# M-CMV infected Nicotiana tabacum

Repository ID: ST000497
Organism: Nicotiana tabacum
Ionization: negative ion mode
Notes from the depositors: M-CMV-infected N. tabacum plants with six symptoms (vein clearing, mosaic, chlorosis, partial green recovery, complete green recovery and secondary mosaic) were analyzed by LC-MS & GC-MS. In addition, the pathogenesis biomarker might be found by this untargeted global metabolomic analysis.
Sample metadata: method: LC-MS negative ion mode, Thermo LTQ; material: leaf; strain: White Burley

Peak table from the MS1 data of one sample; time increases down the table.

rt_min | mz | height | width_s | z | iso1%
0.63 | 450.9 | 3.3e3 | 5 | - | -
0.63 | 513.8 | 3.3e3 | 4 | - | -
0.63 | 538.0 | 3.2e3 | 3 | - | -
0.63 | 297.0 | 3.2e3 | 2 | - | -
0.63 | 627.0 | 3.2e3 | 4 | - | -
0.63 | 482.9 | 3.2e3 | 2 | - | -
0.63 | 525.0 | 3.1e3 | 2 | - | -
0.63 | 495.9 | 3.1e3 | 2 | - | -
0.63 | 257.0 | 3.0e3 | 2 | - | -
0.63 | 654.9 | 3.0e3 | 3 | - | -
0.63 | 548.9 | 3.0e3 | 5 | - | -
0.63 | 533.8 | 3.0e3 | 2 | - | -
0.63 | 726.6 | 2.9e3 | 4 | 1 | 74
0.63 | 612.9 | 2.9e3 | 2 | - | -
0.63 | 607.0 | 2.9e3 | 3 | - | -
0.63 | 534.9 | 2.9e3 | 2 | - | -
0.63 | 611.9 | 2.9e3 | 5 | - | -
0.63 | 328.8 | 2.9e3 | 3 | - | -
0.63 | 507.9 | 2.8e3 | 2 | - | -
0.63 | 560.0 | 2.8e3 | 2 | - | -
0.63 | 178.0 | 2.8e3 | 3 | - | -
0.63 | 615.1 | 2.7e3 | 2 | - | -
0.63 | 522.0 | 2.7e3 | 3 | - | -
0.63 | 633.0 | 2.7e3 | 2 | - | -
0.63 | 281.0 | 2.6e3 | 9 | - | -
0.63 | 524.0 | 2.6e3 | 4 | - | -
0.63 | 570.8 | 2.6e3 | 4 | - | -
0.63 | 646.7 | 2.6e3 | 2 | - | -
0.63 | 336.0 | 2.6e3 | 2 | - | -
0.63 | 474.8 | 2.5e3 | 3 | - | -
0.63 | 774.9 | 2.5e3 | 3 | - | -
0.63 | 294.9 | 2.4e3 | 5 | - | -
0.63 | 482.0 | 2.4e3 | 1 | - | -
0.63 | 294.0 | 2.3e3 | 2 | - | -
0.63 | 576.9 | 2.3e3 | 2 | - | -
0.63 | 358.0 | 2.3e3 | 5 | - | -
0.63 | 840.6 | 2.2e3 | 3 | - | -
0.63 | 617.0 | 2.2e3 | 4 | - | -
0.63 | 678.8 | 2.0e3 | 6 | - | -
0.63 | 200.0 | 1.9e3 | 2 | - | -
0.63 | 395.0 | 1.9e3 | 2 | - | -
0.63 | 622.2 | 1.8e3 | 2 | - | -
0.64 | 484.0 | 4.3e3 | 3 | - | -
0.64 | 322.0 | 4.0e3 | 4 | - | -
0.64 | 670.9 | 3.8e3 | 2 | - | -
0.64 | 801.7 | 3.4e3 | 4 | - | -
0.64 | 551.8 | 3.2e3 | 2 | - | -
0.64 | 234.9 | 3.2e3 | 3 | - | -
0.64 | 605.6 | 3.1e3 | 3 | - | -
0.64 | 478.0 | 3.0e3 | 3 | - | -
0.64 | 237.9 | 3.0e3 | 3 | - | -
0.64 | 541.7 | 3.0e3 | 4 | - | -
0.64 | 526.9 | 2.9e3 | 4 | - | -
0.64 | 710.9 | 2.8e3 | 4 | - | -
0.64 | 623.8 | 2.7e3 | 3 | - | -
0.64 | 427.9 | 2.6e3 | 3 | - | -
0.64 | 659.7 | 2.5e3 | 4 | - | -
0.64 | 827.9 | 2.5e3 | 3 | - | -
0.64 | 759.5 | 2.5e3 | 5 | - | -
0.64 | 625.5 | 2.5e3 | 3 | - | -
0.64 | 684.9 | 2.4e3 | 2 | - | -
0.64 | 738.7 | 2.3e3 | 3 | - | -
0.64 | 831.4 | 2.3e3 | 3 | - | -
0.64 | 629.5 | 2.3e3 | 4 | - | -
0.64 | 469.8 | 2.2e3 | 4 | - | -
0.64 | 909.8 | 2.1e3 | 2 | - | -
0.64 | 652.9 | 2.1e3 | 3 | - | -
0.64 | 587.8 | 2.0e3 | 5 | - | -
0.64 | 638.9 | 2.0e3 | 3 | - | -
0.64 | 588.9 | 2.0e3 | 7 | - | -
0.64 | 551.0 | 1.9e3 | 7 | - | -
0.64 | 620.9 | 1.9e3 | 3 | - | -
0.64 | 576.0 | 1.9e3 | 6 | - | -
0.64 | 651.8 | 1.9e3 | 3 | - | -
0.64 | 574.8 | 1.9e3 | 3 | - | -
0.64 | 622.9 | 1.8e3 | 3 | - | -
0.64 | 595.9 | 1.7e3 | 7 | - | -
0.64 | 786.0 | 1.7e3 | 5 | - | -
0.64 | 816.7 | 1.6e3 | 2 | - | -
0.64 | 784.9 | 1.5e3 | 5 | - | -
0.64 | 851.7 | 1.5e3 | 3 | - | -
0.64 | 645.7 | 1.4e3 | 3 | - | -
0.64 | 338.0 | 4.5e3 | 3 | - | -
0.64 | 336.9 | 4.3e3 | 3 | - | -
0.64 | 438.8 | 4.2e3 | 4 | - | -
0.64 | 437.7 | 3.9e3 | 3 | - | -
0.64 | 538.8 | 3.8e3 | 3 | - | -
0.64 | 764.9 | 3.3e3 | 5 | - | -
0.64 | 672.8 | 3.1e3 | 6 | - | -
0.64 | 640.8 | 3.0e3 | 2 | - | -
0.64 | 741.6 | 2.9e3 | 3 | - | -
0.64 | 528.7 | 2.8e3 | 4 | - | -
0.64 | 728.8 | 2.8e3 | 4 | 1 | 61
0.64 | 629.9 | 2.7e3 | 3 | - | -
0.64 | 176.0 | 2.7e3 | 5 | - | -
0.64 | 299.0 | 2.6e3 | 3 | - | -
0.64 | 713.7 | 2.1e3 | 3 | - | -
0.64 | 838.6 | 2.1e3 | 3 | - | -
0.64 | 585.9 | 2.0e3 | 3 | - | -
0.64 | 724.7 | 1.9e3 | 4 | - | -
0.64 | 714.8 | 1.7e3 | 6 | - | -
0.64 | 637.8 | 1.6e3 | 3 | - | -
0.65 | 704.7 | 4.6e3 | 2 | 1 | 67
0.65 | 504.9 | 4.3e3 | 3 | - | -
0.65 | 402.0 | 4.2e3 | 5 | - | -
0.65 | 703.7 | 4.1e3 | 3 | - | -
0.65 | 868.1 | 4.0e3 | 3 | - | -
0.65 | 300.9 | 3.6e3 | 3 | - | -
0.65 | 740.8 | 3.6e3 | 3 | - | -
0.65 | 564.9 | 3.2e3 | 5 | - | -
0.65 | 706.7 | 3.2e3 | 4 | - | -
0.65 | 855.8 | 2.3e3 | 3 | - | -
0.65 | 842.6 | 2.0e3 | 3 | - | -
0.65 | 635.7 | 2.0e3 | 2 | - | -
0.65 | 837.6 | 1.9e3 | 4 | - | -
0.65 | 746.9 | 1.9e3 | 5 | - | -
0.65 | 745.8 | 1.7e3 | 2 | - | -
0.65 | 723.5 | 1.7e3 | 3 | - | -
0.66 | 299.9 | 4.6e3 | 2 | - | -
0.66 | 605.8 | 3.8e3 | 3 | - | -
0.66 | 689.7 | 3.8e3 | 2 | 1 | 52
0.66 | 812.7 | 3.3e3 | 3 | - | -
0.66 | 676.7 | 3.1e3 | 2 | 1 | 59
0.66 | 807.6 | 3.1e3 | 3 | - | -
0.66 | 152.1 | 2.8e3 | 4 | - | -
0.66 | 709.9 | 2.7e3 | 6 | - | -
0.66 | 825.7 | 2.7e3 | 3 | - | -
0.66 | 718.4 | 2.7e3 | 3 | - | -
0.66 | 346.9 | 2.5e3 | 6 | - | -
0.66 | 796.8 | 2.4e3 | 2 | - | -
0.66 | 310.0 | 2.4e3 | 10 | - | -
0.66 | 761.9 | 2.4e3 | 3 | - | -
0.66 | 472.8 | 2.4e3 | 3 | - | -
0.66 | 487.7 | 2.4e3 | 2 | - | -
0.66 | 854.6 | 2.2e3 | 2 | - | -
0.66 | 323.1 | 2.2e3 | 4 | - | -
0.66 | 896.6 | 2.2e3 | 2 | - | -
0.66 | 852.8 | 2.2e3 | 5 | - | -
0.66 | 974.6 | 2.0e3 | 3 | - | -
0.66 | 975.7 | 2.0e3 | 4 | - | -
0.66 | 675.8 | 2.0e3 | 5 | - | -
0.66 | 753.4 | 1.9e3 | 4 | - | -
0.66 | 801.1 | 1.5e3 | 3 | - | -
0.66 | 940.5 | 1.3e3 | 3 | - | -
0.67 | 387.9 | 4.6e3 | 4 | - | -
0.67 | 486.8 | 3.5e3 | 2 | - | -
0.67 | 906.6 | 3.5e3 | 3 | - | -
0.67 | 711.6 | 2.8e3 | 4 | - | -
0.67 | 512.8 | 2.6e3 | 3 | - | -
0.67 | 829.1 | 2.5e3 | 3 | - | -
0.67 | 406.0 | 2.3e3 | 7 | - | -
0.67 | 841.7 | 2.2e3 | 3 | - | -
0.67 | 790.5 | 2.1e3 | 5 | - | -
0.67 | 792.6 | 2.1e3 | 3 | - | -
0.67 | 786.9 | 1.8e3 | 5 | - | -
0.67 | 757.9 | 1.7e3 | 4 | - | -
0.67 | 921.9 | 1.5e3 | 3 | - | -
0.67 | 563.8 | 1.4e3 | 6 | - | -
0.67 | 369.9 | 4.6e3 | 3 | - | -
0.67 | 532.9 | 3.8e3 | 5 | - | -
0.67 | 378.0 | 3.5e3 | 5 | - | -
0.67 | 385.9 | 3.4e3 | 4 | - | -
0.67 | 751.1 | 3.1e3 | 2 | - | -
0.67 | 442.0 | 2.8e3 | 4 | - | -
0.67 | 880.8 | 2.7e3 | 3 | - | -
0.67 | 306.9 | 2.7e3 | 4 | - | -
0.67 | 721.5 | 2.6e3 | 3 | - | -
0.67 | 471.0 | 2.5e3 | 6 | - | -
0.67 | 817.4 | 2.4e3 | 5 | - | -
0.67 | 424.9 | 2.4e3 | 7 | - | -
0.67 | 717.7 | 2.4e3 | 6 | - | -
0.67 | 509.9 | 2.3e3 | 3 | - | -
0.67 | 835.9 | 2.2e3 | 2 | - | -
0.67 | 289.0 | 2.0e3 | 3 | - | -
0.67 | 777.1 | 1.9e3 | 3 | - | -
0.67 | 873.3 | 1.7e3 | 3 | - | -
0.67 | 917.6 | 1.6e3 | 3 | - | -
0.67 | 783.9 | 1.5e3 | 4 | - | -
0.67 | 959.6 | 1.1e3 | 5 | - | -
0.68 | 83.0 | 4.7e3 | 2 | - | -
0.68 | 409.0 | 4.1e3 | 3 | - | -
0.68 | 307.9 | 4.0e3 | 4 | - | -
0.68 | 148.2 | 3.9e3 | 4 | - | -
0.68 | 379.0 | 3.6e3 | 3 | - | -
0.68 | 804.1 | 3.6e3 | 5 | - | -
0.68 | 397.0 | 3.3e3 | 3 | - | -
0.68 | 658.0 | 3.3e3 | 2 | - | -
0.68 | 403.0 | 3.2e3 | 8 | - | -
0.68 | 394.0 | 3.1e3 | 2 | - | -
0.68 | 302.0 | 3.0e3 | 4 | - | -
0.68 | 447.9 | 2.7e3 | 4 | - | -
0.68 | 611.0 | 2.7e3 | 2 | - | -
0.68 | 377.0 | 2.6e3 | 8 | - | -
0.68 | 85.0 | 2.5e3 | 2 | - | -
0.68 | 760.2 | 2.5e3 | 4 | - | -
0.68 | 651.0 | 2.5e3 | 6 | - | -
0.68 | 814.7 | 2.4e3 | 5 | - | -
0.68 | 793.5 | 2.4e3 | 3 | - | -
0.68 | 619.0 | 2.3e3 | 2 | - | -
0.68 | 711.9 | 2.3e3 | 2 | - | -
